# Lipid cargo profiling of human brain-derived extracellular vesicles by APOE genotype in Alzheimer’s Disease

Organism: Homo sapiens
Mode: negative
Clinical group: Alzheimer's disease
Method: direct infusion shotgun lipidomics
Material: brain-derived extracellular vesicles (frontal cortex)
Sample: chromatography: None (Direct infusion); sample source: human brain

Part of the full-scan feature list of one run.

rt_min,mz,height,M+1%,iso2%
0.03,808.668,4.1e5,-,-
0.03,828.507,1.6e5,-,-
0.03,854.936,1.6e5,-,-
0.03,975.924,1.6e5,-,-
0.03,728.525,1.5e5,-,-
0.03,746.513,1.5e5,-,-
0.03,933.927,1.2e5,-,-
0.05,813.667,1.2e5,-,-
0.06,831.526,2.0e5,-,-
0.06,992.925,1.3e5,-,-
0.06,967.927,1.3e5,-,-
0.06,958.922,1.3e5,-,-
0.06,872.533,1.2e5,-,-
0.07,750.546,6.9e5,-,-
0.07,742.540,5.7e5,42,-
0.07,744.557,4.7e5,-,-
0.07,827.561,3.6e5,41,-
0.07,754.577,2.8e5,56,-
0.07,792.556,2.5e5,-,-
0.07,779.581,2.2e5,45,-
0.07,749.533,2.1e5,-,-
0.07,809.671,2.1e5,-,-
0.07,827.683,1.9e5,-,-
0.07,860.676,1.7e5,-,-
0.07,860.596,1.7e5,-,-
0.07,878.669,1.7e5,-,-
0.07,814.526,1.5e5,-,-
0.07,782.533,1.3e5,-,-
0.07,826.940,9.8e4,-,-
0.07,930.672,9.6e4,-,-
0.07,858.929,9.4e4,-,-
0.08,700.530,9.1e5,43,-
0.08,727.549,7.1e5,-,-
0.08,774.545,4.5e5,-,-
0.08,716.525,4.4e5,-,-
0.08,786.568,3.0e5,-,-
0.08,576.955,2.9e5,-,-
0.08,644.503,2.4e5,-,-
0.08,875.613,2.4e5,-,-
0.08,861.663,2.1e5,-,-
